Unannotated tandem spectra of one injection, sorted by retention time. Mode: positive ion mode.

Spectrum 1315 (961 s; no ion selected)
(536.4655, 0.698) (534.5833, 0.724) (530.6883, 0.484) (529.0204, 0.866) (508.0450, 0.642) (488.3029, 0.748) (486.2961, 0.634) (463.0912, 0.601) (458.2602, 0.532) (432.1403, 1.000)

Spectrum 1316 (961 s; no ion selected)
(578.1669, 0.808) (573.4360, 0.511) (560.5031, 0.416) (508.2007, 0.692) (488.4481, 0.707) (471.6918, 0.667) (469.9697, 1.000) (458.3536, 0.633) (446.1505, 0.585) (432.3837, 0.517)

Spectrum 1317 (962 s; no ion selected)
(584.3337, 0.243) (572.2330, 0.357) (532.3262, 0.668) (508.2835, 0.309) (486.1209, 1.000) (458.9802, 0.280) (458.2033, 0.373) (456.6473, 0.407) (433.1479, 0.282) (432.1732, 0.602)

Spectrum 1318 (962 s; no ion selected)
(566.3578, 0.468) (539.4371, 0.470) (532.1816, 0.796) (486.4675, 0.764) (472.1558, 0.788) (460.4130, 0.363) (458.1292, 1.000) (444.1541, 0.412) (432.1492, 0.364) (431.2199, 0.389)

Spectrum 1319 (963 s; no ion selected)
(563.1671, 0.399) (533.3376, 0.360) (532.1714, 1.000) (491.5711, 0.375) (488.4305, 0.499) (460.2911, 0.582) (458.2623, 0.728) (453.1232, 0.432) (440.5026, 0.378) (432.2096, 0.400)

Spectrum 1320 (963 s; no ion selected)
(532.2653, 0.513) (518.9084, 0.312) (511.2512, 0.237) (509.1784, 0.237) (501.6275, 0.304) (488.0939, 1.000) (473.3792, 0.210) (460.2482, 0.217) (434.2789, 0.259) (432.0248, 0.405)

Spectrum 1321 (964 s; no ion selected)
(532.3161, 1.000) (508.1151, 0.778) (501.3333, 0.781) (488.2772, 0.979) (475.7500, 0.455) (472.3904, 0.588) (460.2339, 0.552) (458.3213, 0.657) (439.7415, 0.644) (432.2078, 0.854)

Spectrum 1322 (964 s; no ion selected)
(532.1624, 0.368) (508.1819, 0.384) (488.1721, 0.454) (486.3075, 0.427) (465.9523, 0.393) (459.2552, 0.407) (458.3208, 0.745) (438.0842, 0.357) (432.9884, 0.440) (432.2470, 1.000)

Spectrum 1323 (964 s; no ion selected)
(587.3412, 0.566) (562.9167, 0.521) (525.3400, 0.588) (508.4088, 0.565) (488.1181, 0.787) (486.1440, 0.758) (460.2083, 0.665) (443.9063, 0.718) (433.1670, 0.897) (432.1377, 1.000)

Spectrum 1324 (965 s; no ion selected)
(532.9582, 0.637) (532.3051, 1.000) (508.2918, 0.398) (501.4733, 0.492) (486.6322, 0.346) (472.4379, 0.485) (470.3501, 0.378) (458.2027, 0.980) (453.6709, 0.374) (432.2136, 0.641)

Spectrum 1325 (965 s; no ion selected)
(535.3352, 0.571) (533.4625, 0.453) (532.3781, 0.929) (489.1650, 0.545) (488.4554, 0.417) (486.2874, 0.889) (445.1483, 0.491) (437.5340, 0.551) (432.1306, 1.000) (409.7924, 0.422)

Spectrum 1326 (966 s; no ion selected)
(532.1050, 0.466) (509.0658, 0.556) (495.0362, 0.456) (489.2595, 0.530) (488.1636, 0.828) (486.1989, 1.000) (470.2613, 0.513) (458.2060, 0.720) (433.2842, 0.486) (432.2459, 0.598)

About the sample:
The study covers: Homo sapiens, Mus musculus
Instrument: TSQ Altis
Study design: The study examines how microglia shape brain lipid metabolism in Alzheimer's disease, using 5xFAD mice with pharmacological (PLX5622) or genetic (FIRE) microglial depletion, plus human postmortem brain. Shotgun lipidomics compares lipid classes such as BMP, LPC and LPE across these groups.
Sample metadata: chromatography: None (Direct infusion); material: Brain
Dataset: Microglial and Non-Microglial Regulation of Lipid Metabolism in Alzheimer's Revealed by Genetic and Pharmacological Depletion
